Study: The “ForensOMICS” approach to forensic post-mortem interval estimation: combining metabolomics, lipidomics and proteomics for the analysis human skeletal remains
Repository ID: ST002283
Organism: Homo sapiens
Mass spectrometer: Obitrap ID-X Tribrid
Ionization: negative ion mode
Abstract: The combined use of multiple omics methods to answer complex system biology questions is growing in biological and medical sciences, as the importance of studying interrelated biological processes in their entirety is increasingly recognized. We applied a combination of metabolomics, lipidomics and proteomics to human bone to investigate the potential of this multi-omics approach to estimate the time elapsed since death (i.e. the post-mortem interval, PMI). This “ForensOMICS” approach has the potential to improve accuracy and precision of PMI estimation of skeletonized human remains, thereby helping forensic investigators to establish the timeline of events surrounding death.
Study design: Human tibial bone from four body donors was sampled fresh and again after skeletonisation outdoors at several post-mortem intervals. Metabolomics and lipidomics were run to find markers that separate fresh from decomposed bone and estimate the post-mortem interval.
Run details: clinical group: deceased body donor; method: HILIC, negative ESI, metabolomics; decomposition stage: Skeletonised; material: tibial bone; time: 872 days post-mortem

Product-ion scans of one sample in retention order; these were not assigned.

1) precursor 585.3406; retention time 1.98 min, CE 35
144.9562:11 152.1755:11 161.9915:11 191.9203:11 194.8337:11 223.0276:41 225.0068:56 262.0050:12 291.1992:19 299.0247:36 357.0116:17 525.3472:24 539.2968:34 585.3401:100

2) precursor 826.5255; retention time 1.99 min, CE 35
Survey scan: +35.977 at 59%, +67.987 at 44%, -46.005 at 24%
94.0783:5 96.8822:6 98.0320:5 99.1147:7 102.1092:7 115.8408:8 115.9630:9 132.0194:8 339.1983:53 340.9758:11 389.7884:14 471.4178:12 611.2017:12 724.4890:13 765.5297:26 782.4811:100 785.7945:14

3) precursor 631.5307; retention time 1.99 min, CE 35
130.0693:4 162.1707:4 202.9830:5 252.1720:5 254.7845:4 255.8975:5 297.2416:9 299.2577:100 339.1980:6 363.0161:4 379.2768:5 380.8286:4 524.3438:5 525.3474:31 555.3565:16 585.3647:15

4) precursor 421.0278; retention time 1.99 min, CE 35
97.0596:18 169.2081:20 210.1203:21 258.0447:21 282.9938:100 357.0126:89 357.2828:35 375.0231:43 375.2730:86

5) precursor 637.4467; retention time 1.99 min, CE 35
79.9568:7 90.0460:4 93.9406:6 112.9849:5 113.8479:5 248.0683:5 305.2143:100 339.1986:41 405.2507:5 406.2070:5 470.0154:5 485.2909:8 637.4457:16

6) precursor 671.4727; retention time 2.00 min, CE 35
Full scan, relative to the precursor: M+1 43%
339.1983:100

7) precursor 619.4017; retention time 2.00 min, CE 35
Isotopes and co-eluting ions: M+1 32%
158.9742:28 171.0841:57 197.9499:29 295.2268:76 299.7763:28 305.2139:38 305.2328:29 325.1830:100 339.1986:44 384.6608:25 532.3809:27

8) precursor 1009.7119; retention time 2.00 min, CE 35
101.9494:9 115.1518:7 302.6702:12 339.1981:37 351.1107:12 359.3102:17 367.9960:14 387.6719:14 399.3209:13 492.3759:14 953.2459:13 963.6465:100

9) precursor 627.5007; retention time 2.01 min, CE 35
115.9203:7 136.1579:7 136.8236:6 201.1555:6 270.2675:6 295.2265:100 339.1986:27 407.1854:14 502.1851:7 537.3422:7 581.4395:8 622.2994:7

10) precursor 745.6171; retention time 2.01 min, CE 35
97.8691:5 108.0581:6 117.8811:6 121.9359:7 126.9893:6 128.1312:6 188.8862:9 212.2429:9 297.2425:9 299.2578:100 339.1981:29 366.9240:9 580.3889:26 609.7247:9 699.4583:13 709.4479:90

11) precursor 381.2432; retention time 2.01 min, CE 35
63.8872:19 70.9691:22 96.9594:100 122.9748:24 233.1586:19 297.2425:30 301.7029:22 376.9473:19

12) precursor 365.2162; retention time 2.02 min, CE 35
79.9569:10 94.9803:11 140.9770:9 158.1937:9 259.0815:67 297.2422:100 319.1388:35 319.2266:18

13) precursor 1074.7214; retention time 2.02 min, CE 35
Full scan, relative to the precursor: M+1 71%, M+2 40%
183.0109:5 305.2140:5 339.1980:100 758.4564:5

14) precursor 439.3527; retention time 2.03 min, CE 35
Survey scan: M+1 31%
96.9597:69 200.7942:61 213.2211:63 272.2292:73 323.9672:73 327.1990:79 356.0033:75 395.2956:100

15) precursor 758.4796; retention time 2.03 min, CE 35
116.1488:7 116.9746:8 136.0637:8 199.8870:12 222.2547:11 259.8972:12 339.1994:17 477.1445:15 694.5181:16 712.4722:100 720.5019:42 722.5139:29 758.4813:36

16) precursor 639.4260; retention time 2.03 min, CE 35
104.1231:8 112.9851:13 142.8317:11 247.8129:8 261.2581:8 293.2108:15 305.2141:11 319.2299:12 325.1824:10 339.1985:100 340.2021:22 553.7292:10 639.4290:34

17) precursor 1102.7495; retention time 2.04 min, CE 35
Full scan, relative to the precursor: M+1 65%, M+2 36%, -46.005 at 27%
319.2295:100 339.1985:5 367.2296:16 758.4577:6

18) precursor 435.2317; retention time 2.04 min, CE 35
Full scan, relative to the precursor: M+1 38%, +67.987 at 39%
82.9393:7 83.8905:7 112.9849:29 185.9344:8 201.1586:8 263.0541:9 299.2578:100 337.1180:8 367.2450:79 374.2282:10

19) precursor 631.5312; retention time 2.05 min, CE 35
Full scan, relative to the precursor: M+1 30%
299.2578:100 525.3470:24 555.3570:8 585.3682:11

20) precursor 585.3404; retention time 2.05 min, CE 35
91.0215:30 147.0176:19 152.9955:29 212.0703:16 223.0274:73 225.0067:49 234.0825:16 239.0585:27 299.0250:66 352.0738:19 357.0122:21 525.3470:54 552.2560:17 585.3420:100

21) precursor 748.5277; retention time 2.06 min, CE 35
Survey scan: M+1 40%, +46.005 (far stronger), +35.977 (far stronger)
91.8839:6 109.9609:6 132.0111:7 148.8560:7 152.0944:8 268.9147:10 289.8766:11 298.8336:12 323.3167:11 337.2578:15 355.2701:13 511.7360:11 539.3920:21 554.8852:9 576.4489:11 708.1434:11 712.4756:24 748.5306:100

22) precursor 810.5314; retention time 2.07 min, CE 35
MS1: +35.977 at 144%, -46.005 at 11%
207.1484:8 221.9912:4 242.1861:7 281.1959:5 319.2299:7 337.2598:8 355.2702:8 525.3738:6 526.3762:7 539.3875:8 540.3923:6 605.0753:6 692.4680:6 693.4724:26 735.5190:86 748.5312:100 765.5296:100 808.6048:5

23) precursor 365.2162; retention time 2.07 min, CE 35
67.9362:10 151.0298:9 195.8799:10 259.0814:91 277.0926:24 297.2420:100 319.1390:49 319.2261:17 332.2298:10 358.1628:11

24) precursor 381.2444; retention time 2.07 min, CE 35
96.9597:16 150.0968:7 223.1302:7 225.1863:8 270.1723:7 297.2423:9 381.2455:100

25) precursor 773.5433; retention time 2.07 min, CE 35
473.2805:14 525.3744:7 526.3777:14 735.5192:100 737.5246:16

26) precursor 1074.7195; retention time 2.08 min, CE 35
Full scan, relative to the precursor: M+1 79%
325.1826:6 339.1980:100

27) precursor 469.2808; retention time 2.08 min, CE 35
76.9445:10 84.9810:10 96.9595:15 112.9850:24 125.9710:11 156.8228:10 248.9591:13 254.0721:11 333.0717:15 375.4135:11 423.1210:15 469.2833:100

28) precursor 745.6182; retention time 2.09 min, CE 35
102.9052:5 106.8891:5 109.9165:5 116.0879:7 128.9235:5 156.1970:6 157.0625:7 218.8514:7 234.1994:7 246.9609:7 299.2574:100 304.1194:11 322.7416:7 359.8394:7 473.2802:10 581.0411:9

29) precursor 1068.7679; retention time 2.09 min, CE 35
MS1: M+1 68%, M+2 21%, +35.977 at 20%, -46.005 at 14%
319.2077:4 319.2293:100 782.5161:17

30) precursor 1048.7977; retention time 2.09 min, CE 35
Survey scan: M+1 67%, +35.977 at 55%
337.2578:4 539.3901:14 581.4352:6 699.9973:4 748.5317:100 749.5323:4 750.5355:10

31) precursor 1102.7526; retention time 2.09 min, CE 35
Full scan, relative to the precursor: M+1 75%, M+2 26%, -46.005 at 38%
319.2294:100 353.2133:15 364.0649:5 367.2277:6 496.1392:4 608.0374:4 734.5103:5 940.1523:4 968.6591:5

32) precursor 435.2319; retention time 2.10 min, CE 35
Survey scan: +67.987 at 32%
81.9146:5 112.9850:26 206.7937:5 223.2855:5 263.0539:5 299.2577:100 318.2880:5 319.2237:8 367.1170:5 367.2452:71 402.6824:6

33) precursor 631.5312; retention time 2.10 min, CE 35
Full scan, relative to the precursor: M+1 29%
297.2419:4 299.2578:100 525.3479:8 555.3583:6

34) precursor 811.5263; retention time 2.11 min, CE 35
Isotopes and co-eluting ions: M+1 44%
539.3905:9 581.4365:5 735.5201:6 748.5311:100 811.5264:28

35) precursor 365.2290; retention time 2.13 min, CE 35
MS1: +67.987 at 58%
95.0078:12 98.0190:13 196.0970:11 259.0820:19 283.8772:14 297.2421:100 304.3603:13 319.1378:16 321.3860:13 365.2320:35

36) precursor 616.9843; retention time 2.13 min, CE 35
84.9901:45 181.8810:14 244.8152:20 260.3127:14 375.2372:19 480.2959:100 481.3002:26 570.3441:36 571.3476:26

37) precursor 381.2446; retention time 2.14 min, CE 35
176.8997:19 290.2315:16 291.8181:15 322.1580:14 335.2579:19 363.8203:17 381.2445:100

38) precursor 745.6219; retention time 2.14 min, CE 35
118.0540:6 129.1122:6 155.9176:6 208.8960:6 265.1586:9 299.2574:100 396.8877:10 408.3256:8 633.0312:8

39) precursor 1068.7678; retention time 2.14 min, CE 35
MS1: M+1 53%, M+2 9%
319.2291:100 782.5147:33

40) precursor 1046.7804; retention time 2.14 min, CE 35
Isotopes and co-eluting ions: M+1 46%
108.0261:5 117.0474:6 119.8939:6 130.8484:6 192.9253:8 209.1056:7 249.1187:8 539.3914:11 707.8878:10 748.5307:100 749.5333:20 750.5385:20 822.2499:9 828.5620:8

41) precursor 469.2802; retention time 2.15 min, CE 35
88.0302:23 112.9851:48 120.0660:24 215.8713:23 254.2877:22 261.7525:22 263.0995:21 308.0924:28 315.0599:34 423.3322:100

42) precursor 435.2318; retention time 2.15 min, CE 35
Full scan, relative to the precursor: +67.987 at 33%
109.9012:11 112.9852:26 165.0398:31 287.1489:12 299.2577:100 325.2693:13 361.9042:11 367.1167:18 367.2453:70

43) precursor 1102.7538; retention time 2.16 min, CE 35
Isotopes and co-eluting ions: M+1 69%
120.8881:11 124.0600:12 145.0207:14 178.0959:18 221.1725:18 284.7672:20 286.1588:19 319.2292:100 353.2131:25 509.5034:23 712.6779:20 927.5128:22 1053.4055:19

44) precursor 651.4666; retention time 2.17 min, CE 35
143.8837:15 221.1535:16 319.2295:100 355.1400:37 398.3150:17 455.9350:17 551.5786:21 594.4027:48 651.4742:27

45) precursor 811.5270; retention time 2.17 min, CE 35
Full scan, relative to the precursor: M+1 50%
539.3901:11 581.4366:5 748.5308:100 811.5261:26

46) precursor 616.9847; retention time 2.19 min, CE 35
84.9901:67 100.9331:10 140.1833:10 145.0287:16 215.2035:9 247.9726:9 317.8271:9 375.2383:22 462.2841:11 480.2956:100 481.2967:25 533.5154:9 570.3447:51 571.3482:29

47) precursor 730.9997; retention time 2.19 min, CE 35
98.8592:8 121.0295:8 130.0873:8 134.9876:46 168.1139:9 178.8118:9 186.1251:9 347.8291:9 380.8159:8 450.3712:13 451.3755:23 468.3804:11 469.3848:21 499.3946:13 552.3398:17 570.5866:8 684.4402:26 694.5229:100

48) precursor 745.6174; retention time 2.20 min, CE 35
87.9939:12 93.9065:9 113.0583:13 161.0083:19 163.7977:17 200.0939:18 291.9194:22 299.2580:100 309.1152:21 334.8589:17 354.9281:19 359.2266:22 403.3855:20 416.4807:21 495.0142:17 497.3017:18 707.5332:47

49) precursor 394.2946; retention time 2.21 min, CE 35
75.5385:16 95.4516:16 107.7197:14 111.1571:16 115.5145:15 155.6874:19 171.0754:15 173.4013:92 173.4111:100 178.0602:15 193.3762:19 193.6869:16 209.1917:16

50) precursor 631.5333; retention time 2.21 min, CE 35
121.8597:10 138.0618:13 150.1944:10 246.1281:12 297.2426:23 298.2455:15 299.2003:29 299.2581:100 318.1406:13 341.9604:10 418.8268:11 430.4417:11 467.3796:10 525.3488:19 570.6443:12 585.3676:20 598.7523:11 611.9697:11

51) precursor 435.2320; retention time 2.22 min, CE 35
152.8458:35 152.9949:100 165.0399:59 167.0368:47 299.2582:48 384.1740:43 391.3219:55

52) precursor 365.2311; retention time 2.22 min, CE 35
125.0242:18 189.9141:23 297.2422:61 319.2267:21 365.2348:100

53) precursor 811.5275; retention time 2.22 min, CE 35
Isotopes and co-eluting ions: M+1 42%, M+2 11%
94.8793:4 98.8962:5 98.9003:5 102.8720:5 157.1170:7 158.9746:12 272.2459:7 405.8899:9 406.0139:8 748.5313:100 754.2598:9 811.5240:16

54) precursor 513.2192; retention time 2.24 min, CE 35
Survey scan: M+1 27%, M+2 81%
79.9567:16 80.9647:3 150.1769:1 213.0500:2 403.1518:3 413.2685:2 439.1290:3 441.1472:2 441.2658:2 467.1705:2 467.3152:3 475.1057:2 477.1047:6 477.2423:9 513.2191:100

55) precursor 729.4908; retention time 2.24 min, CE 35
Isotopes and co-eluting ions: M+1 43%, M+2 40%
96.0140:5 186.1246:8 298.2492:5 318.0622:5 357.1827:5 391.4424:5 407.3832:5 411.2614:10 450.3720:32 466.3654:5 468.3822:38 492.3065:4 498.3896:10 530.9117:5 610.8510:5 691.5018:11 693.5196:100 729.4952:93

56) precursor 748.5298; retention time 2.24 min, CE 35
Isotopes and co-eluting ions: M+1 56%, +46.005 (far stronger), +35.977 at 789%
92.9494:13 111.9868:20 179.8425:23 182.8911:24 249.7964:29 258.7720:28 275.7449:29 279.9021:26 322.3842:27 551.2385:30 659.8143:31 680.4391:100 748.5341:83

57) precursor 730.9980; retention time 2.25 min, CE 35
105.0832:6 134.9877:100 137.0619:6 171.1628:6 204.1501:6 220.9875:12 271.1171:7 363.0200:6 364.1584:6 451.3743:15 462.2852:13 469.3836:9 552.3356:11 594.3830:7 600.5845:7 684.4348:9 692.5065:7 694.5236:38

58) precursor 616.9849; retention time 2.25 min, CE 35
84.9902:20 145.0287:14 161.0359:11 187.1666:11 235.1899:14 375.2368:26 406.0524:12 480.2952:100 481.2971:43 570.3452:68 571.3476:30 601.1137:11

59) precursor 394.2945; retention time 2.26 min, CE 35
73.9142:100 127.8825:85 147.8787:92 155.0870:80 244.7642:99

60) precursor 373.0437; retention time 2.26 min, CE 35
74.0115:5 129.0236:5 133.0287:20 134.9320:5 146.9604:7 151.0389:6 163.0392:24 177.0184:100 181.0495:8 221.9832:7 225.0066:10 276.8430:5 300.7632:5 300.8106:5 309.1302:6 327.2891:24 349.4219:5 357.0134:7
